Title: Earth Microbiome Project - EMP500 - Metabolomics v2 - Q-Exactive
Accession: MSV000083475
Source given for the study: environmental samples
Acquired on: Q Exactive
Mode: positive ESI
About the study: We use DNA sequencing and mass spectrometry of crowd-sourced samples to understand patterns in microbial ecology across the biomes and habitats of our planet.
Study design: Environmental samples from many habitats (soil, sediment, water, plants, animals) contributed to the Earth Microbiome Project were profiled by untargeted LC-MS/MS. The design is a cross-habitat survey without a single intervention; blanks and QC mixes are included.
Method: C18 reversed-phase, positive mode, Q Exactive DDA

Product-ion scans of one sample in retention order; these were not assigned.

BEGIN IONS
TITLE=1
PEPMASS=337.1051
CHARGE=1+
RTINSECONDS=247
337.1053 999
337.1433 98
337.1980 182
337.2321 102
END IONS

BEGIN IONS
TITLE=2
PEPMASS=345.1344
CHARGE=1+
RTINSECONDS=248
286.0970 808
303.1245 108
345.1338 999
END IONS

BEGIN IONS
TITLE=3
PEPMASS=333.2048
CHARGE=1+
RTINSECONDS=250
138.0190 53
275.1618 999
283.7676 60
333.2037 922
END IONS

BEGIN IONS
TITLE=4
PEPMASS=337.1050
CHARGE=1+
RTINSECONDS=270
67.9325 42
135.0815 49
135.9117 44
145.0295 95
177.0549 481
201.7805 48
241.8434 47
252.1340 49
301.2922 50
333.2141 51
337.1053 999
END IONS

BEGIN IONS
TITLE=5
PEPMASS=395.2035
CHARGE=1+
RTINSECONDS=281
53.9299 41
131.8652 67
148.8428 53
367.4179 67
395.2003 999
END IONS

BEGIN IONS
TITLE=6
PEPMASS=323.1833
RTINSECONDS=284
67.0548 86
81.0701 101
93.0700 104
95.0853 106
105.0697 146
119.0856 92
133.1009 171
137.0596 99
151.1120 119
167.0813 77
234.7649 61
323.1829 999
END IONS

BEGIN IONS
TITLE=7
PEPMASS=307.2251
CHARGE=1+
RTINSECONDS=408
51.9614 52
67.0546 67
72.0649 64
81.0702 96
93.0692 60
95.0856 115
107.0858 67
109.1012 85
151.1115 120
159.8953 70
201.0923 62
230.7893 65
307.2243 999
END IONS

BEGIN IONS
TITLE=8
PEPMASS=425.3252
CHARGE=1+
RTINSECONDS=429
52.0011 40
57.0704 109
69.0702 97
81.0702 96
83.0856 79
84.0383 38
95.0855 146
107.0856 83
109.1011 100
115.0750 39
121.1014 59
123.1171 49
133.0864 47
133.1018 93
135.1167 69
147.1169 57
151.1122 46
161.0964 43
185.0968 46
191.1804 42
201.1661 43
273.7505 45
407.2928 76
425.3252 999
END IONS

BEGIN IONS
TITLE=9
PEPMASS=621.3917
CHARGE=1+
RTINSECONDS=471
59.9587 51
95.0863 45
198.8764 59
349.2110 189
419.9391 57
462.7898 62
467.2919 274
529.3280 92
612.1997 59
621.3915 999
END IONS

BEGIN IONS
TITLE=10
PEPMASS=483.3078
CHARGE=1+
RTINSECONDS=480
63.0853 46
95.0858 63
285.0135 61
357.2399 449
483.3019 999
END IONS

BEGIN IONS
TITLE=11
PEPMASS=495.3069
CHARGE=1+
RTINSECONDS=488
81.0700 76
369.2394 243
397.3481 190
407.3644 57
495.3116 999
END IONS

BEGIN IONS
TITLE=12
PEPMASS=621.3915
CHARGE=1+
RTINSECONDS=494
85.0066 17
275.3052 17
311.1612 26
338.2721 18
467.2922 121
471.2886 88
480.1871 19
529.3289 61
535.3558 22
563.3486 463
621.3908 999
END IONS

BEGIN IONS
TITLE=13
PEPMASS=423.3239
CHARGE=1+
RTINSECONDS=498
67.0546 70
69.0701 124
81.0701 138
83.0856 75
95.0856 177
105.0697 65
107.0851 132
109.1011 202
119.0850 97
121.1009 95
123.1166 86
134.1363 59
135.1168 88
149.1324 113
169.1584 72
239.8331 70
260.9376 70
322.0340 65
341.0635 63
365.3577 84
385.9193 82
423.3234 999
END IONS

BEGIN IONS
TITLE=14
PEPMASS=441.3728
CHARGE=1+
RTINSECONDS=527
55.0548 48
57.0702 49
69.0700 110
71.0859 54
81.0700 151
93.0702 66
95.0856 381
97.0650 47
97.1013 61
107.0857 78
109.1013 479
111.0806 77
119.0860 54
121.1012 200
123.1170 180
133.1013 125
135.1169 115
137.1326 163
149.0959 53
149.1328 147
159.1174 57
161.1325 61
163.1479 56
175.1482 97
177.1639 59
185.1324 66
187.1484 72
189.1636 93
190.0796 46
191.1796 107
217.1572 61
379.2178 49
405.3508 80
423.3636 387
441.3762 999
END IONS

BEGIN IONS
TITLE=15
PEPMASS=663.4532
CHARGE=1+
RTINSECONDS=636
57.0705 247
147.1157 74
327.0792 255
372.2441 63
383.1397 439
439.2036 660
495.2664 999
551.3282 514
582.6240 50
607.3910 211
END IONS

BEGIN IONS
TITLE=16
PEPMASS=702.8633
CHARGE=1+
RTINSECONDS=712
90.9767 524
158.9642 497
226.9516 999
240.9006 28
294.9397 47
325.3150 32
362.9264 146
452.2715 31
END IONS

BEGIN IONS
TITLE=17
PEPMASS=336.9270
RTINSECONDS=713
64.9779 999
90.9769 21
200.9524 120
END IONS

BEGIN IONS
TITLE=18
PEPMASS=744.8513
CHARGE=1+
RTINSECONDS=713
64.9778 496
68.0021 45
90.9768 64
186.1413 58
200.9522 999
226.9517 85
321.0053 51
336.9279 291
404.9149 83
543.0518 56
609.5471 50
707.9927 54
END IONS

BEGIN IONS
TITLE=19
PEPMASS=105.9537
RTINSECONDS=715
60.9870 61
64.9277 737
78.9973 131
97.0077 999
99.0034 120
END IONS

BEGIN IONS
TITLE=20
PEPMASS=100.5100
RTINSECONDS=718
57.9354 157
58.9433 54
59.0609 68
59.9308 999
72.9375 278
75.9457 73
88.0043 23
89.0021 420
90.9478 205
93.9561 86
98.0074 236
END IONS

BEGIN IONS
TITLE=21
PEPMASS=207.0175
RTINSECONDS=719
115.9642 999
116.9720 59
133.9748 532
156.9907 47
165.9912 87
184.0017 165
END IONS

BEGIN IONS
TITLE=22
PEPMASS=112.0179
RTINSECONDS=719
70.9422 999
79.9968 21
88.0044 53
88.9525 783
89.0021 884
97.0097 21
98.0073 430
106.9630 225
END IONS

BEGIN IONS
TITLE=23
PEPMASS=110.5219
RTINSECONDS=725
72.9374 35
77.9990 173
87.0042 999
88.0043 152
90.9478 39
96.0094 64
97.0096 62
108.9584 23
END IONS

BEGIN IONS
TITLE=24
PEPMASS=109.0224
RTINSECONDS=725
51.9406 22
67.9353 999
68.9431 39
72.9375 30
77.0014 57
85.9457 56
86.0066 435
90.9479 31
95.0118 39
103.9561 34
END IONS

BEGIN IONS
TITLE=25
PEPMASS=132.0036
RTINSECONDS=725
62.9296 234
72.9375 999
73.0287 41
88.0044 392
89.0021 167
90.9034 187
90.9478 813
97.0096 200
98.0074 72
99.0034 165
108.9141 26
108.9584 250
113.9638 695
115.9641 56
117.9595 21
121.9662 212
122.0194 334
END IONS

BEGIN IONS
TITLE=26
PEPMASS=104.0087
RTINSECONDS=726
58.0657 23
60.9870 49
62.9295 548
78.9973 132
97.0078 999
99.0034 84
END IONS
